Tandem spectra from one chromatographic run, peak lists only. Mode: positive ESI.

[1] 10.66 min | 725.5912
(725.589,999)
(685.431,382)
(706.153,212)
(706.819,185)
(706.488,150)
(686.435,113)
(723.585,73)
(723.495,71)
(87.042,62)
(707.481,47)
(722.519,45)
(687.446,39)
(707.156,37)
(101.071,35)

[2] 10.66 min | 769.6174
(769.615,999)
(284.271,35)
(766.528,32)
(283.260,31)
(641.511,26)
(765.665,24)
(703.516,23)
(767.777,21)
(233.176,19)
(767.521,17)
(87.043,15)
(765.477,15)
(704.543,15)
(766.653,14)

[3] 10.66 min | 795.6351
(795.631,999)
(793.496,306)
(563.378,107)
(101.095,99)
(737.493,98)
(583.393,81)
(447.290,76)
(525.352,76)
(438.284,76)
(87.042,74)
(621.422,73)
(215.142,71)
(331.208,68)
(612.424,67)

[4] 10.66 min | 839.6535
(839.654,999)
(836.084,61)
(836.550,49)
(836.726,45)
(837.625,42)
(87.043,40)
(706.496,40)
(809.528,38)
(837.713,38)
(838.074,38)
(703.515,32)
(675.617,29)
(707.154,28)
(704.562,27)

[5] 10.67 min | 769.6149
(769.618,999)
(283.265,33)
(766.657,19)
(703.522,17)
(765.652,16)
(641.518,15)
(766.851,14)
(101.068,14)
(766.512,13)
(767.617,13)
(284.266,12)
(767.468,10)
(765.577,10)
(706.810,10)

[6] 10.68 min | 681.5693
(365.135,999)
(337.105,491)
(681.566,353)
(366.136,233)
(678.409,106)
(615.494,94)
(338.109,71)
(663.466,43)
(679.415,42)

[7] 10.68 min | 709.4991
(706.485,999)
(706.151,825)
(706.821,749)
(707.153,358)
(707.488,125)
(365.135,69)
(641.512,54)
(707.823,46)

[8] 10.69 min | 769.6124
(769.616,999)
(284.265,46)
(767.515,26)
(283.260,24)
(767.594,22)
(642.523,19)
(765.666,19)
(767.238,19)
(766.491,17)
(768.026,17)
(115.081,16)
(101.068,15)
(733.512,15)
(766.535,13)

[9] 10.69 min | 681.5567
(365.137,999)
(681.566,397)
(337.104,347)
(366.138,245)
(338.110,88)
(678.407,58)
(367.142,56)
(663.456,54)
(679.454,50)
(679.544,47)
(679.416,43)

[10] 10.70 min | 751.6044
(751.605,999)
(749.503,163)
(749.840,155)
(748.521,87)
(706.480,77)
(706.155,68)
(706.818,66)
(749.460,50)
(750.006,50)
(749.604,49)
(87.043,47)
(726.174,43)
(748.195,41)
(505.335,37)

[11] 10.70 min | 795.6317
(795.632,999)
(793.495,260)
(117.090,89)
(792.027,84)
(447.292,70)
(115.073,61)
(438.290,61)
(554.372,59)
(496.328,54)
(467.303,53)
(612.413,52)
(505.335,52)
(583.391,51)
(670.458,49)

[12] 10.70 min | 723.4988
(685.434,999)
(686.437,399)
(283.261,335)
(723.505,326)
(721.497,317)
(87.043,267)
(284.264,263)
(337.107,262)
(720.640,251)
(720.500,166)
(117.090,151)
(706.141,132)
(81.031,128)
(720.809,114)

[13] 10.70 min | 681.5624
(365.133,999)
(681.565,722)
(337.107,638)
(366.136,475)
(338.109,165)
(678.405,153)
(663.453,88)
(495.277,83)
(551.322,70)
(679.413,70)
(679.455,68)
(679.526,47)
(367.145,44)
(574.366,43)

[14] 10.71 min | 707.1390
(365.136,999)
(704.841,636)
(679.460,489)
(467.308,406)
(705.501,360)
(438.288,345)
(409.263,338)
(641.512,328)
(704.502,324)
(186.123,322)
(325.218,312)
(705.165,307)
(505.339,265)
(366.139,263)

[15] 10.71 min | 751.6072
(751.605,999)
(749.508,142)
(749.834,87)
(725.501,59)
(748.503,58)
(706.144,49)
(749.592,46)
(707.153,42)
(706.510,40)
(749.885,35)
(748.596,34)
(726.161,29)
(725.162,29)
(747.655,28)

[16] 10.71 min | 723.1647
(685.436,999)
(283.264,538)
(723.164,356)
(721.503,273)
(686.438,268)
(87.041,255)
(706.140,226)
(719.489,221)
(721.580,177)
(720.637,154)
(117.090,149)
(720.485,123)
(563.374,114)
(295.858,107)

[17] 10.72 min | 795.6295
(795.628,999)
(793.496,237)
(525.345,84)
(467.316,72)
(496.833,58)
(505.331,53)
(117.091,52)
(496.330,52)
(99.078,50)
(563.364,50)
(583.388,49)
(621.416,48)
(792.025,43)
(310.289,40)

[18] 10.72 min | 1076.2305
(1076.233,999)
(1073.249,150)
(1073.736,116)
(1074.263,97)
(87.041,89)
(1047.735,63)
(1053.229,60)
(261.171,48)
(1052.747,45)
(1048.235,42)
(1053.705,41)
(1048.283,34)
(475.283,33)
(881.584,33)

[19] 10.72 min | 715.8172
(715.823,999)
(87.042,302)
(283.261,290)
(337.110,178)
(712.475,151)
(403.245,128)
(712.566,119)
(713.491,119)
(175.133,110)
(99.079,101)
(197.118,101)
(713.595,96)
(713.535,94)
(185.122,91)

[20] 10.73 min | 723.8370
(685.436,999)
(723.838,482)
(720.642,361)
(721.510,290)
(283.266,287)
(87.043,262)
(686.438,238)
(175.134,160)
(706.486,151)
(284.267,143)
(721.843,137)
(706.141,128)
(721.642,125)
(117.090,121)

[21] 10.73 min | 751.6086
(751.609,999)
(725.486,80)
(749.842,77)
(748.509,70)
(749.495,59)
(749.176,52)
(725.163,48)
(726.166,47)
(749.555,46)
(748.576,43)
(749.646,42)
(365.140,37)
(706.820,37)
(310.288,35)

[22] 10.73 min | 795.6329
(795.631,999)
(793.498,221)
(117.088,75)
(99.080,73)
(583.398,67)
(496.332,64)
(554.377,60)
(505.337,57)
(438.291,52)
(157.122,50)
(101.095,45)
(309.277,44)
(233.175,43)
(563.372,42)

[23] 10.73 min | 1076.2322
(1076.226,999)
(1073.750,200)
(1074.252,125)
(1073.245,112)
(1047.721,104)
(1052.727,79)
(1048.239,60)
(1053.214,57)
(1074.723,54)
(87.043,45)
(1048.734,39)
(834.882,36)
(1054.740,36)
(602.906,30)

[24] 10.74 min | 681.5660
(365.135,999)
(681.561,691)
(337.105,393)
(366.139,214)
(338.108,113)
(678.410,94)
(663.464,93)
(495.266,60)
(679.460,53)
(679.552,52)
(367.140,42)
(664.458,41)

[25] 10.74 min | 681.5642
(365.135,999)
(681.568,866)
(337.105,503)
(366.137,223)
(338.108,108)
(678.412,86)
(679.464,83)
(663.446,61)

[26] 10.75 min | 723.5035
(283.263,999)
(685.438,946)
(723.511,580)
(87.043,577)
(686.446,421)
(706.159,313)
(721.510,295)
(720.631,253)
(233.177,237)
(117.090,220)
(706.823,216)
(679.462,206)
(101.068,200)
(721.609,180)

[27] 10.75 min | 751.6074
(751.605,999)
(748.498,76)
(725.487,75)
(749.509,58)
(749.019,56)
(725.824,56)
(749.852,52)
(99.080,41)
(365.134,38)
(706.490,31)
(749.618,31)
(337.099,26)
(748.847,23)
(615.561,23)

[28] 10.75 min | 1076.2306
(1076.236,999)
(1073.759,199)
(1074.259,113)
(1053.726,84)
(87.043,81)
(1053.221,76)
(1073.251,75)
(203.130,59)
(1047.731,57)
(1073.663,51)
(1073.598,39)
(1048.241,38)
(115.072,37)
(1074.427,36)

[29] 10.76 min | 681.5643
(681.564,999)
(365.137,955)
(337.106,395)
(338.109,182)
(366.142,165)
(679.461,86)
(663.462,63)
(678.410,59)
(339.109,39)

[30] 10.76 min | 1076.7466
(1076.738,999)
(1073.743,175)
(87.044,148)
(1073.259,141)
(1074.269,132)
(1048.244,109)
(1074.767,97)
(1047.715,82)
(1052.725,61)
(1053.714,56)
(200.125,55)
(175.133,40)
(1053.228,40)
(621.420,36)

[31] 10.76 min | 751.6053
(751.605,999)
(748.502,89)
(726.163,68)
(725.480,65)
(749.514,61)
(749.013,56)
(749.843,45)
(748.839,36)
(706.470,29)
(725.828,26)
(748.651,26)
(87.041,25)
(621.420,23)
(726.482,22)

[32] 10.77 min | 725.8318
(725.832,999)
(685.436,268)
(723.163,148)
(723.501,120)
(723.838,119)
(686.439,117)
(724.183,117)
(87.043,75)
(706.146,66)
(101.093,51)
(706.814,51)
(186.123,49)
(706.483,46)
(718.511,42)

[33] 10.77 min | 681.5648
(681.563,999)
(365.136,919)
(337.104,449)
(366.139,203)
(338.109,115)
(678.411,115)
(679.451,91)
(663.449,47)
(679.401,41)
(679.538,41)
(439.195,37)
(551.333,37)

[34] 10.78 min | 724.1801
(685.433,999)
(87.042,688)
(283.263,519)
(686.440,409)
(722.518,312)
(724.170,302)
(81.030,286)
(175.133,277)
(706.483,255)
(720.630,230)
(706.163,226)
(718.507,221)
(721.511,218)
(505.342,198)

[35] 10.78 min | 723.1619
(685.439,999)
(723.165,535)
(720.633,445)
(87.042,430)
(686.433,393)
(283.262,381)
(721.509,321)
(721.652,257)
(467.306,247)
(438.292,239)
(233.172,210)
(554.374,200)
(721.586,198)
(719.997,190)

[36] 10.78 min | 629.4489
(629.447,999)
(233.076,841)
(147.118,130)
(337.102,123)
(397.383,108)
(90.975,106)
(627.935,80)
(343.124,73)
(585.310,69)
(191.184,67)
(381.158,67)
(627.548,67)
(626.934,65)
(165.170,63)

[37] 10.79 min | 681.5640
(681.565,999)
(365.136,662)
(337.104,323)
(366.140,161)
(678.414,69)
(338.109,52)
(663.440,47)
(679.474,39)
(679.426,38)
(367.146,33)

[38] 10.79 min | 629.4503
(629.456,999)
(233.076,792)
(234.073,176)
(627.447,166)
(409.293,124)
(563.389,124)
(325.204,114)
(158.965,93)
(337.093,91)
(147.116,88)
(278.277,88)
(626.323,88)
(109.103,85)
(299.076,85)

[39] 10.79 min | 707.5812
(365.136,999)
(707.580,887)
(366.141,241)
(704.493,180)
(705.797,158)
(705.428,112)
(175.134,97)
(706.053,94)
(705.494,93)
(621.414,79)
(705.175,78)
(273.190,77)
(467.318,76)
(215.145,72)

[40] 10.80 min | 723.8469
(685.437,999)
(283.265,557)
(686.438,483)
(175.133,302)
(87.042,269)
(325.217,215)
(720.628,193)
(215.145,189)
(409.272,186)
(244.166,183)
(117.088,180)
(447.304,163)
(344.893,155)
(505.334,152)

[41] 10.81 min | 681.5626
(681.565,999)
(365.135,997)
(337.104,394)
(366.138,196)
(678.413,91)
(663.456,63)
(679.430,53)
(338.108,52)

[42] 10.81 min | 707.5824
(365.135,999)
(707.581,971)
(366.137,156)
(705.467,117)
(705.807,105)
(267.176,101)
(704.974,100)
(704.487,99)
(563.378,98)
(705.163,96)
(705.511,95)
(247.830,93)
(117.088,81)
(704.828,67)

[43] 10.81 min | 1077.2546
(1077.252,999)
(1075.725,619)
(1074.260,164)
(1074.773,156)
(1073.264,73)
(1073.745,56)
(1075.264,51)
(1047.754,47)
(87.041,35)
(1075.467,33)
(621.409,30)
(1048.697,30)
(1053.221,29)
(117.088,29)

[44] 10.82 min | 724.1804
(685.437,999)
(724.179,418)
(679.460,364)
(686.449,332)
(283.263,317)
(305.871,311)
(87.042,307)
(117.093,293)
(438.291,263)
(175.130,233)
(525.845,219)
(447.295,206)
(467.303,201)
(99.080,192)

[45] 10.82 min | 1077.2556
(1077.253,999)
(1075.738,479)
(1074.768,173)
(1074.272,161)
(1073.758,70)
(1075.264,67)
(911.635,43)
(1073.286,39)
(1052.737,35)
(1053.224,34)
(447.293,34)
(429.284,32)
(389.247,31)
(679.464,24)

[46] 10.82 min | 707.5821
(707.579,999)
(365.135,738)
(366.141,190)
(705.480,140)
(705.798,71)
(101.095,65)
(247.828,60)
(389.257,58)
(325.226,41)
(117.090,40)
(313.199,39)
(331.214,39)
(447.287,38)
(206.144,36)

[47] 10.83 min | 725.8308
(725.831,999)
(724.180,113)
(723.843,83)
(685.432,81)
(117.090,46)
(325.215,39)
(723.494,37)
(175.134,36)
(679.456,32)
(686.433,32)
(99.080,31)
(723.159,30)
(87.043,30)
(389.255,27)

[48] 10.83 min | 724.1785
(685.438,999)
(724.178,801)
(87.044,480)
(686.441,425)
(679.458,399)
(283.257,389)
(409.267,376)
(563.373,372)
(215.144,367)
(722.516,353)
(175.132,351)
(721.493,350)
(325.218,344)
(621.417,306)

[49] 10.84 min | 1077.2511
(1077.251,999)
(1075.727,355)
(1074.267,123)
(1073.751,86)
(1075.268,84)
(1074.766,71)
(1073.253,54)
(87.042,37)
(1053.200,34)
(853.578,33)
(389.250,32)
(175.135,31)
(911.618,31)
(1047.714,31)

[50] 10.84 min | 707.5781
(707.581,999)
(365.133,733)
(705.800,131)
(366.139,109)
(705.465,93)
(704.965,64)
(704.502,59)
(704.459,57)
(447.301,52)
(705.981,52)
(706.066,50)
(505.331,46)
(157.120,44)
(705.530,40)

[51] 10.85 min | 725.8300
(725.831,999)
(724.177,101)
(723.841,85)
(685.437,62)
(117.091,38)
(723.503,35)
(305.870,35)
(438.286,27)
(87.042,25)
(686.439,23)
(363.916,23)
(583.391,21)
(505.337,21)
(325.217,21)

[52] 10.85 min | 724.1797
(724.176,999)
(685.434,915)
(679.459,468)
(686.430,430)
(283.263,407)
(496.331,401)
(325.219,389)
(117.089,378)
(175.131,336)
(87.040,334)
(563.370,320)
(721.512,320)
(447.293,307)
(233.177,305)

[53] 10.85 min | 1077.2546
(1077.250,999)
(1075.725,232)
(1074.766,151)
(1074.271,110)
(1073.262,54)
(1075.268,49)
(87.043,43)
(737.505,40)
(233.173,33)
(621.419,32)
(1073.726,27)
(1075.630,26)
(679.456,25)
(911.615,24)

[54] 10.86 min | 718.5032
(117.090,999)
(175.131,674)
(283.264,606)
(186.123,586)
(302.208,535)
(496.331,535)
(389.251,525)
(81.031,474)
(467.311,410)
(247.833,406)
(248.164,400)
(447.290,376)
(409.268,369)
(380.252,366)

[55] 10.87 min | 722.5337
(685.435,999)
(175.131,767)
(117.090,694)
(389.250,636)
(679.452,611)
(467.308,583)
(621.416,553)
(233.174,540)
(363.915,540)
(325.215,535)
(505.332,494)
(496.330,469)
(438.792,467)
(525.853,464)

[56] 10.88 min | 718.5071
(117.091,999)
(679.468,757)
(99.080,702)
(447.293,651)
(563.373,494)
(621.417,482)
(525.352,477)
(325.219,454)
(438.290,442)
(233.176,434)
(505.330,425)
(247.829,420)
(81.029,391)
(283.260,377)

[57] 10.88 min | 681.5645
(681.564,999)
(365.135,791)
(337.104,329)
(366.137,142)
(678.416,76)
(338.107,75)
(679.412,35)
(367.140,34)

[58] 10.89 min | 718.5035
(117.089,999)
(467.306,804)
(325.219,524)
(679.461,505)
(389.254,457)
(101.095,440)
(267.179,440)
(447.289,433)
(283.263,420)
(115.074,385)
(175.131,382)
(99.079,371)
(244.168,352)
(438.288,350)

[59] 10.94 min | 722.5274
(467.308,999)
(447.292,943)
(438.288,940)
(389.252,917)
(496.831,888)
(99.080,845)
(679.462,799)
(505.332,735)
(467.813,725)
(563.380,694)
(117.090,686)
(175.130,635)
(525.349,611)
(233.175,609)

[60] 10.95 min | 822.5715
(822.571,999)
(820.914,249)
(820.577,138)
(820.238,107)
(821.047,62)
(795.555,61)
(803.550,59)
(819.901,50)
(438.292,43)
(737.510,43)
(819.609,42)
(467.819,38)
(679.465,38)
(467.309,37)

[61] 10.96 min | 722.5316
(447.293,999)
(117.090,988)
(438.289,967)
(389.251,937)
(467.311,873)
(679.464,846)
(409.267,826)
(505.338,780)
(621.416,746)
(467.812,726)
(99.080,725)
(685.442,714)
(563.378,689)
(157.121,639)

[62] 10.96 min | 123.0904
(123.091,999)
(83.059,28)

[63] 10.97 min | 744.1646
(744.167,999)
(725.499,450)
(725.844,355)
(726.163,316)
(742.509,247)
(87.042,162)
(726.504,134)
(740.846,96)
(309.273,78)
(741.512,53)
(723.763,51)
(661.823,49)
(271.149,47)
(663.495,47)

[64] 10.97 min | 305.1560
(305.159,999)
(113.055,88)
(208.924,61)
(138.965,55)
(212.240,43)
(91.050,38)
(287.014,38)
(214.246,30)
(259.051,30)
(213.216,27)

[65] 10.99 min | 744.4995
(744.500,999)
(725.833,664)
(725.500,629)
(726.168,346)
(742.840,280)
(742.507,185)
(703.532,118)
(726.492,112)
(157.123,103)
(741.190,102)
(87.043,85)
(417.243,74)
(204.160,69)
(233.171,58)

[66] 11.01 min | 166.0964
(124.086,999)
(166.098,678)

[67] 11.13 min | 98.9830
(98.983,999)
(96.008,169)
(87.003,96)
(90.947,31)
(77.998,27)
(97.012,17)
(88.006,17)
(82.996,11)
(89.950,11)
(96.997,11)
(89.936,9)

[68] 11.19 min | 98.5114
(96.009,999)
(87.003,972)
(97.008,129)
(80.973,94)
(90.945,59)
(77.996,55)
(86.006,52)
(88.003,49)

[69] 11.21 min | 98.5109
(87.004,999)
(96.008,948)
(88.003,219)
(86.919,65)
(89.947,65)
(95.010,49)
(90.945,47)

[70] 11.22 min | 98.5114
(87.002,999)
(96.010,542)
(97.010,282)
(90.944,55)
(80.972,54)
(77.998,50)
(96.994,41)

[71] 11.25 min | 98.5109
(87.003,999)
(96.008,546)
(77.998,53)
(95.010,47)

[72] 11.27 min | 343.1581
(163.075,999)
(105.031,218)
(164.079,217)
(318.875,64)
(248.844,57)
(149.054,44)
(326.828,43)
(297.887,42)
(107.043,41)
(290.886,41)

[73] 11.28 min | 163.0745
(163.073,999)
(105.032,502)
(139.984,73)
(116.963,40)
(117.979,39)
(91.054,37)
(113.966,36)
(125.990,36)
(113.938,30)
(136.987,30)
(151.989,30)
(106.062,28)
(121.940,28)
(135.035,28)

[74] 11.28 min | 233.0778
(233.077,999)
(211.938,469)
(105.030,121)
(188.924,116)
(193.930,116)
(215.029,116)
(179.998,102)
(201.922,100)
(209.060,97)
(197.010,94)
(155.984,86)
(219.901,83)
(152.897,75)
(229.941,75)

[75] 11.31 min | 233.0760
(233.079,999)
(211.943,517)
(193.928,247)
(170.913,227)
(180.910,166)
(105.032,161)
(188.924,152)
(201.931,135)
(229.950,106)
(95.047,103)
(215.018,100)
(98.009,86)
(209.945,83)
(210.943,80)

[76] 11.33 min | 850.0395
(807.999,999)
(808.992,229)
(675.970,186)
(850.050,137)
(563.968,101)
(143.117,76)
(431.941,76)
(212.914,73)
(807.879,73)
(246.895,71)
(359.957,71)
(543.955,71)
(800.332,69)
(390.965,66)

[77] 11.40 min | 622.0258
(622.027,999)
(105.030,105)
(540.012,61)
(579.729,61)
(393.973,54)
(415.991,52)
(487.950,52)
(574.756,51)
(619.983,51)
(265.949,49)
(415.276,49)
(139.023,47)
(351.967,47)
(235.024,44)

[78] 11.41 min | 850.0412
(808.008,999)
(850.047,144)
(675.990,137)
(809.006,137)
(411.934,103)
(808.205,81)
(703.185,69)
(367.904,66)
(655.982,62)
(235.042,60)
(316.998,60)
(439.999,58)
(616.031,58)
(623.205,58)

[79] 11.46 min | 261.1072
(261.108,999)
(259.253,103)
(227.981,76)
(193.000,74)
(214.000,64)
(218.932,64)
(121.098,56)
(115.957,52)
(170.940,49)
(163.007,47)
(238.926,47)

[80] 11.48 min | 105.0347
(105.032,999)
(77.036,230)
(88.003,76)
(97.010,76)
(78.050,72)
(95.051,37)

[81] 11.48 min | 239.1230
(163.076,999)
(105.032,477)
(188.923,158)
(216.918,104)
(164.083,98)
(117.091,92)
(211.942,81)
(239.123,81)
(193.925,79)
(215.906,72)
(223.166,72)
(163.043,70)
(209.954,66)
(206.934,60)

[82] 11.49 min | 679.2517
(365.133,999)
(337.104,519)
(338.107,436)
(366.141,323)
(568.735,108)
(645.636,89)
(367.137,78)
(365.264,75)
(243.102,70)
(370.040,70)
(271.005,67)
(337.048,65)
(444.799,65)
(468.030,65)

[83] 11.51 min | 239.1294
(163.074,999)
(105.035,477)
(188.930,222)
(170.915,199)
(211.940,145)
(234.936,127)
(193.926,122)
(204.049,119)
(145.098,107)
(180.940,104)
(203.956,98)
(175.006,86)
(82.964,83)
(78.040,80)

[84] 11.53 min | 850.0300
(807.997,999)
(675.974,232)
(563.961,174)
(809.001,74)
(703.792,68)
(741.940,68)
(731.490,66)
(540.738,62)
(809.035,57)
(830.289,57)
(786.592,55)
(173.993,53)
(480.008,53)
(543.957,53)

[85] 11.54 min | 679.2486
(365.134,999)
(337.105,515)
(366.144,179)
(338.111,98)
(367.142,75)
(609.197,54)
(482.308,50)
(243.876,48)
(601.857,48)
(437.781,45)
(491.323,45)
(544.891,45)
(563.083,45)
(632.384,45)

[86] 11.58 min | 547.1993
(337.104,999)
(233.081,275)
(338.112,229)
(526.990,186)
(337.069,140)
(339.121,128)
(526.513,82)
(133.965,80)
(385.690,80)
(329.848,77)
(285.902,75)
(417.867,72)
(540.332,68)
(539.491,65)

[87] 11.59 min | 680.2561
(365.132,999)
(337.103,772)
(366.137,297)
(338.110,98)
(367.154,90)
(578.944,74)
(638.754,72)
(338.056,62)
(357.968,58)
(568.618,58)
(149.060,52)
(115.036,48)
(560.847,48)
(613.188,46)

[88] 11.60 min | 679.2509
(365.135,999)
(337.105,633)
(366.137,138)
(338.108,108)
(367.149,96)
(337.037,54)
(603.224,54)
(163.073,51)
(619.665,42)
(208.960,41)

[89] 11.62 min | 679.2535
(365.134,999)
(337.100,401)
(366.142,203)
(338.108,103)
(339.111,70)
(365.050,57)
(467.757,53)
(388.752,50)
(369.169,48)
(315.130,45)
(522.173,45)
(304.801,43)
(651.849,43)
(629.072,40)

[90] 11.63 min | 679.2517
(365.135,999)
(337.104,236)
(338.103,126)
(366.139,108)
(338.903,41)

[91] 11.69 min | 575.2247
(365.136,999)
(337.108,895)
(261.115,419)
(366.141,186)
(233.088,122)
(338.105,111)
(339.117,101)
(179.001,98)
(181.019,98)
(467.843,95)
(487.774,95)
(532.955,91)
(367.144,88)
(385.134,88)

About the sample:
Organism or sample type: Homo sapiens
MS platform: maXis
This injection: material: feces
Title: Danone fermentation study
Keywords: fecal, fermentation, fermented foods
Accession: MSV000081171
